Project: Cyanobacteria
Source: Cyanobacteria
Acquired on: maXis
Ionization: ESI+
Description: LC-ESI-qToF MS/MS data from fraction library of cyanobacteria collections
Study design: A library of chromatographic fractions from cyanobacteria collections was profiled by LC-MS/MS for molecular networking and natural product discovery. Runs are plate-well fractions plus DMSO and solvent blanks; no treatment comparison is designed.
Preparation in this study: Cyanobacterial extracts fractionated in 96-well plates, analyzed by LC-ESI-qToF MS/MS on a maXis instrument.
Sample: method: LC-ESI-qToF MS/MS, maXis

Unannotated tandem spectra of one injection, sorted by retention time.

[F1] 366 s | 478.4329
++++, 70-100%: 476.254
+++, 30-70%: 406.210, 450.277, 448.224, 476.191
++, 10-30%: 244.105, 177.087, 444.277, 462.211, 436.256, 457.286, 468.181, 466.204, 452.259, 131.051, 439.383, 237.054, 307.145, 444.268, 459.223, 381.201, 412.702, 461.266, 464.444, 147.040, 445.263, 450.174, 161.140, 182.033, 237.079, 437.733, 475.270, 167.023, 216.977, 434.031, 255.014

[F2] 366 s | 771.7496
++++, 70-100%: 462.214, 492.272
+++, 30-70%: 542.759, 475.184, 131.087, 313.176, 463.249, 322.134, 345.212, 711.891, 145.063, 385.163, 461.225, 384.234, 406.203, 660.857, 677.224, 768.418, 287.133, 613.711, 685.384, 205.155, 354.918, 476.178, 624.146, 490.223, 502.244, 704.140

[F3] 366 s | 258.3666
++++, 70-100%: 249.100, 184.988
+++, 30-70%: 147.042, 221.103, 230.111, 248.105, 224.999, 256.300, 147.066
++, 10-30%: 243.023, 79.107, 210.080, 189.989, 192.013, 202.997, 221.971, 239.103, 244.175, 159.131, 199.182, 190.041, 164.066, 172.990, 221.055

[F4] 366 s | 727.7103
++++, 70-100%: 437.252
+++, 30-70%: 667.275, 505.264, 455.260, 188.880, 683.281, 438.251, 497.266, 487.761, 668.263, 656.083
++, 10-30%: 453.234, 541.369, 183.057, 226.093, 287.153, 468.293, 651.387, 213.070, 566.158, 442.789, 487.248, 575.323, 220.084, 488.246, 505.774, 192.151, 466.241, 534.746, 544.188, 544.299, 291.152, 230.094, 231.102, 194.079, 470.342

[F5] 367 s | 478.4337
++++, 70-100%: 476.255, 412.239, 450.270
+++, 30-70%: 476.196, 444.267, 475.307, 476.310, 448.223, 406.214, 147.044, 123.119, 451.180
++, 10-30%: 475.249, 213.066, 399.016, 443.283, 450.184, 218.116, 426.253, 157.174, 131.085, 427.265, 437.699, 449.227, 456.098, 461.213, 168.038, 230.117, 447.664, 473.143, 475.724, 245.003, 476.377, 388.105, 399.211

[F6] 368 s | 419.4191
++++, 70-100%: 417.260
+++, 30-70%: 171.061, 390.185, 184.051, 399.696, 142.060, 318.228, 325.198, 343.148, 394.193, 272.025, 269.105, 119.045, 316.332, 130.055, 187.107, 223.105, 367.175, 184.030, 168.053, 240.112, 227.201, 293.081, 140.104, 226.117, 363.960, 331.190, 343.222
++, 10-30%: 109.099, 344.215

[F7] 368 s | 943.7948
++++, 70-100%: 490.266, 478.267
++, 10-30%: 492.264, 491.272, 480.264, 479.273
+, 0-10%: 488.249, 470.326, 477.186, 493.265, 504.780, 487.753, 476.186, 481.262, 482.196, 472.319, 477.290, 506.229, 470.256, 471.324, 487.246, 478.192, 415.244, 437.529, 488.765, 309.188, 406.205, 156.944, 370.063, 503.265, 187.074, 326.195, 350.210, 494.270, 687.406, 923.457

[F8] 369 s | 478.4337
++++, 70-100%: 476.251
+++, 30-70%: 442.293, 450.172, 476.186, 450.273

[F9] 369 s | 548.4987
++++, 70-100%: 506.232
+++, 30-70%: 490.264, 326.198, 478.267, 308.185
++, 10-30%: 232.105, 236.142, 117.052, 224.037, 276.162, 336.674, 478.983, 307.948, 482.197, 524.243, 213.039, 413.669, 416.198, 489.228, 507.243, 188.069, 294.177, 410.909, 411.220, 466.291, 332.364, 514.276, 344.097, 513.816, 528.319, 480.272, 191.017, 443.758, 460.892, 470.274, 110.067

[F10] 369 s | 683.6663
++++, 70-100%: 490.267, 313.070, 414.256, 218.111, 508.225, 460.214, 479.288, 680.193, 426.302, 628.195
+++, 30-70%: 242.112, 259.139, 476.187, 481.805, 597.197, 678.925, 644.418, 323.128, 342.224, 637.200, 384.180, 133.100, 681.083, 682.154, 166.096, 373.240, 385.175, 426.224, 469.134, 471.276, 483.226, 512.198, 147.076, 166.070, 466.727, 473.217

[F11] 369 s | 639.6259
++++, 70-100%: 532.044, 283.697, 221.157, 337.258, 492.257
+++, 30-70%: 82.900, 323.217, 484.228, 206.059, 476.191, 491.224, 542.213, 623.387, 388.760, 294.965, 409.020, 478.278, 636.452, 186.031, 257.141, 637.381, 341.963, 582.179, 232.081, 355.083, 585.627, 375.076, 408.830, 508.265, 636.778, 146.069, 637.305, 227.148, 275.182, 301.155, 430.206

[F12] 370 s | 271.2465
++++, 70-100%: 263.125
+++, 30-70%: 247.120, 253.716, 97.104, 112.015, 232.108, 253.770, 202.006, 130.021, 238.110, 149.015, 129.072
++, 10-30%: 193.066, 91.054, 145.029, 143.019, 266.030, 170.968, 179.126, 258.944, 219.024, 227.055, 249.122, 187.102, 142.045, 235.095, 177.055, 253.225, 161.024, 228.027, 199.082, 209.081, 269.188, 119.047, 145.077

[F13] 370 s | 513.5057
++++, 70-100%: 416.277
+++, 30-70%: 482.207, 417.284, 480.216, 400.294, 408.200, 476.187, 485.193
++, 10-30%: 486.276, 511.322, 244.061, 388.290, 484.179, 260.095, 406.224, 493.264, 243.946, 497.276, 121.066, 455.773, 462.188, 473.746, 486.192, 214.063, 274.019, 473.228, 153.156, 276.051, 468.210, 472.234, 158.096, 260.134, 453.181, 510.808, 118.070, 272.098

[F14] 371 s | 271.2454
++++, 70-100%: 263.125
+++, 30-70%: 247.106
++, 10-30%: 248.125, 156.113, 206.043, 254.126, 109.068, 199.149, 155.063, 195.104, 195.994, 160.122, 197.093, 205.076, 238.103, 244.256, 161.090, 223.046, 148.113, 224.082, 235.077, 171.005, 172.115, 176.109, 242.041, 253.058, 145.071, 147.074, 192.188, 232.102

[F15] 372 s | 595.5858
++++, 70-100%: 490.272, 164.944, 579.312, 479.206, 285.148, 561.288, 566.301, 214.113, 312.188, 378.170, 491.264, 331.223, 383.681, 576.378, 380.993
+++, 30-70%: 288.109, 476.197, 581.287, 593.346, 546.192, 565.331, 523.260, 583.270, 199.149, 268.956, 313.180, 399.172, 500.196, 111.118, 311.190, 460.863, 575.410, 161.133, 165.110, 482.194, 524.225

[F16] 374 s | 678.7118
++++, 70-100%: 448.187, 492.265, 329.108, 498.168, 254.075, 528.708, 462.223, 200.043, 319.138, 341.996, 398.194, 462.265, 135.118, 457.720, 662.337, 556.269, 638.834, 276.054, 350.207, 438.200, 455.233, 457.222, 542.162, 548.813, 619.696, 628.231, 675.342, 271.173, 421.215, 446.180, 495.600, 521.254, 583.289, 597.640, 268.144, 532.954

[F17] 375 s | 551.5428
++++, 70-100%: 506.237, 548.308
+++, 30-70%: 508.228, 308.189, 326.198, 549.312, 482.201
++, 10-30%: 325.199, 484.198, 284.140, 228.169, 116.014, 128.952, 156.073, 509.225, 141.046, 403.157, 139.072, 321.160, 394.786, 295.170, 275.116, 396.215, 489.712, 122.088, 432.247, 509.463, 516.471, 202.012, 218.075, 294.172, 327.694, 451.225, 474.261, 178.116, 308.381

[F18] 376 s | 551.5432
++++, 70-100%: 508.225, 506.231, 344.207, 548.310, 507.235
+++, 30-70%: 294.172, 465.250, 490.276, 215.087, 135.056, 326.198, 327.205, 333.192, 441.116, 261.097, 160.984, 241.042, 484.560, 514.908, 537.787, 232.065, 265.106, 450.223, 259.111, 305.155, 399.760, 502.311, 549.162, 258.147, 276.161, 376.824, 452.248, 483.185, 186.085, 250.078, 227.181

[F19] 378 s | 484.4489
++++, 70-100%: 452.253
+++, 30-70%: 454.254, 453.259
++, 10-30%: 468.290, 164.107, 455.259, 248.082, 230.092, 145.063, 189.162, 246.090, 161.055, 228.079, 215.044, 105.067, 294.181, 408.222, 451.202
+, 0-10%: 96.079, 436.283, 482.206, 149.078, 131.086, 197.076, 166.019, 194.076, 132.044, 133.063, 142.121, 169.014, 184.044, 226.144, 257.122, 192.111, 298.172, 234.113

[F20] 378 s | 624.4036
++++, 70-100%: 622.189
++, 10-30%: 490.267, 506.295, 240.165
+, 0-10%: 622.352, 491.270, 492.261, 506.253, 507.283, 174.917, 471.267, 622.418, 220.947, 509.234, 602.724, 207.020, 423.378, 455.691, 611.771, 260.121, 476.172, 213.111, 308.192, 311.190, 591.206, 613.810, 155.115, 160.038, 329.151, 208.179, 372.096, 437.313, 470.261, 615.325, 307.176, 473.248

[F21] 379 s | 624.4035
++++, 70-100%: 622.189
++, 10-30%: 492.267
+, 0-10%: 490.272, 508.229, 507.291, 468.303, 195.014, 506.295, 491.274, 172.036, 402.222, 576.211, 265.083, 606.213, 274.133, 131.021, 311.196, 293.125, 493.197, 577.220, 168.949, 430.015, 488.276, 349.209, 440.130, 243.057, 375.215, 473.749, 615.349, 621.678, 173.079, 373.417, 487.767, 531.195, 410.058, 185.109

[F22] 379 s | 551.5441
++++, 70-100%: 506.232, 326.201
+++, 30-70%: 508.232, 294.173, 507.232, 548.311, 482.206, 470.252, 276.164
++, 10-30%: 308.191, 549.323, 509.241, 309.194, 344.208, 215.091, 295.174, 247.110, 296.179, 439.235, 474.202, 548.714, 402.107, 207.172, 438.219, 490.268, 466.250, 145.068, 229.101, 424.283, 127.038, 189.055, 287.190, 119.082, 303.135, 420.239, 382.991

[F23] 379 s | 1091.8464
++++, 70-100%: 490.269
+++, 30-70%: 492.267, 491.272
+, 0-10%: 493.267, 494.226, 624.189, 622.188, 495.228, 494.273

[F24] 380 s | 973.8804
++++, 70-100%: 506.259, 490.268
++, 10-30%: 507.263, 508.258, 492.265, 491.269
+, 0-10%: 509.259, 493.270, 494.220, 510.261, 375.245, 495.231, 488.260, 491.474, 506.355, 416.267

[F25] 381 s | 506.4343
++++, 70-100%: 432.227, 504.239
+++, 30-70%: 192.099, 381.187, 433.230, 164.105, 504.295, 421.214, 442.287, 355.945, 234.092, 461.905
++, 10-30%: 201.051, 148.074, 306.151, 476.191, 243.119, 366.196, 138.090, 171.065, 192.066, 490.465, 450.075, 499.216, 417.445, 165.105, 218.113, 232.088, 326.200, 396.242, 435.247, 125.052, 188.069, 215.059, 488.721, 155.060

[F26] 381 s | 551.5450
++++, 70-100%: 506.235, 308.189
+++, 30-70%: 508.230, 507.237, 276.165, 327.196, 326.197, 548.308, 470.253
++, 10-30%: 344.209, 294.171, 488.247, 465.248, 549.313, 509.223, 280.152, 489.276, 492.268, 482.199, 135.081, 263.129, 414.215, 425.209, 172.138, 326.228, 111.038, 136.914, 282.057, 549.231, 168.066, 163.128, 303.287, 346.211, 297.965, 303.144, 452.273

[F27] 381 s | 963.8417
++++, 70-100%: 490.269, 494.226, 492.267
+++, 30-70%: 491.271, 493.269
++, 10-30%: 495.228
+, 0-10%: 496.230

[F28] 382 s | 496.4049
++++, 70-100%: 494.226
++, 10-30%: 493.269

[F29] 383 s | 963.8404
++++, 70-100%: 492.267, 490.269, 494.227
+++, 30-70%: 493.271, 491.272
++, 10-30%: 495.230
+, 0-10%: 496.233, 505.284, 524.221, 478.277, 504.245, 622.174, 384.764, 419.271, 961.459, 490.355, 728.402, 106.079, 316.289, 362.141, 498.219, 520.236, 487.760, 470.398, 376.851, 387.083, 491.744, 496.344, 743.094, 320.351, 492.754, 361.187, 454.298, 475.518, 490.051, 492.692

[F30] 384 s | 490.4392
++++, 70-100%: 488.258
+++, 30-70%: 454.288, 426.295, 472.244, 488.759, 427.298, 487.257, 145.062

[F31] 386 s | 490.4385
++++, 70-100%: 454.284, 452.277
+++, 30-70%: 472.253, 488.303, 294.172, 419.275, 426.296, 436.285, 383.220, 280.932, 488.245, 145.075, 176.068, 244.113, 375.153, 488.594, 407.226, 438.274, 457.276, 147.078, 307.092, 437.196, 455.325, 212.087, 439.246, 455.281, 476.277
++, 10-30%: 162.132, 214.076, 280.039, 262.146, 454.243, 133.100, 135.084, 178.137, 310.975

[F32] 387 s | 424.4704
++++, 70-100%: 422.284, 421.281
++, 10-30%: 392.230, 394.246, 420.280
+, 0-10%: 278.210, 171.038, 310.232, 167.126, 419.267, 169.039, 311.235, 171.057, 204.116, 232.135, 396.245, 159.116, 397.300, 279.207, 127.029, 395.232, 103.958, 270.135, 109.099, 132.080, 152.104, 250.218, 358.311, 370.213, 112.076, 170.050, 184.051, 185.133, 186.047, 393.239, 422.775

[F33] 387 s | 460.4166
++++, 70-100%: 458.768
++, 10-30%: 441.320, 316.180, 288.699, 408.251, 395.201, 213.091, 254.123, 236.111, 247.983, 398.917, 181.041, 377.380, 171.064, 274.186, 303.158, 392.185, 166.869, 245.118
+, 0-10%: 186.039, 189.042, 255.087, 313.158, 358.744, 458.528, 139.074, 156.046, 220.057, 245.158, 186.091, 222.096, 277.147, 382.204, 458.285

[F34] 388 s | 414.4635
++++, 70-100%: 271.153
+++, 30-70%: 397.294
++, 10-30%: 272.156, 121.063, 133.084, 398.297
+, 0-10%: 399.298, 165.090, 177.109, 273.156, 293.166, 333.177, 127.146, 219.220, 370.948, 165.130, 93.070, 107.084, 134.085, 145.024, 182.046, 185.095, 209.120, 291.227, 181.073, 293.134, 337.236, 372.660, 376.685, 400.217, 91.050, 171.064, 218.093, 265.164, 183.095, 240.054

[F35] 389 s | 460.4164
++++, 70-100%: 458.770
++, 10-30%: 245.113, 454.774, 156.073, 254.119, 301.079, 410.284
+, 0-10%: 213.829, 244.122, 262.145, 270.138, 277.143, 377.187, 149.093, 164.104, 247.128, 171.067, 165.084, 362.182, 173.046, 278.121, 376.237, 200.079, 393.108, 183.111, 295.156, 438.883, 219.093

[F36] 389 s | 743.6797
++++, 70-100%: 501.275, 502.276
+++, 30-70%: 501.775, 503.275, 502.775
++, 10-30%: 503.770, 504.278
+, 0-10%: 504.761, 505.295, 506.277, 741.962, 741.922, 520.245, 494.273, 270.132, 741.390, 473.749, 705.376, 741.444, 261.128, 488.757, 740.377, 345.327, 440.231, 483.298, 492.768, 409.216, 666.841, 486.235, 503.144, 685.832, 320.778, 379.126, 505.773, 530.338, 351.186

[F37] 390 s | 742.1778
++++, 70-100%: 502.276, 501.273
+++, 30-70%: 501.775, 502.774
++, 10-30%: 503.777, 503.279, 443.078, 486.253, 487.710
+, 0-10%: 675.367, 687.908, 497.266, 522.237, 501.063, 189.096, 665.310, 344.130, 439.225, 224.203, 404.252, 392.102, 189.162, 379.165, 505.326, 559.252, 482.740, 485.774, 496.775, 502.119, 506.273, 480.735, 446.230, 506.736, 604.870, 629.053, 654.412

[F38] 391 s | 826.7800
++++, 70-100%: 504.299, 491.271, 386.254, 378.143, 782.463, 194.049
+++, 30-70%: 611.392, 449.237, 548.328, 340.177, 461.222, 507.279, 258.074, 707.376, 768.246, 288.163, 466.179, 504.240, 419.827, 506.292, 585.261, 809.500, 151.082, 327.096, 622.205, 347.219, 444.211, 493.273, 605.297, 163.112, 508.276, 526.277, 704.397, 824.613, 342.059, 448.240

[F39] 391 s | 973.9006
++++, 70-100%: 504.286
+++, 30-70%: 506.281, 490.267, 505.287
++, 10-30%: 492.266, 491.274, 507.286
+, 0-10%: 493.266, 494.229, 495.227, 508.288, 420.280, 503.718, 493.125, 449.161

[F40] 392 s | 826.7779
++++, 70-100%: 588.794, 492.256, 504.338, 708.429
+++, 30-70%: 163.109, 323.171, 560.406, 328.213, 576.369, 691.854, 725.500, 813.462, 824.486, 362.205, 404.216, 490.259, 370.164, 226.944, 278.158, 389.231, 520.336, 520.209, 730.311, 758.377, 177.060, 369.207, 585.323, 338.147, 504.286, 706.407, 722.352, 783.515, 224.037, 728.779, 824.412, 491.277
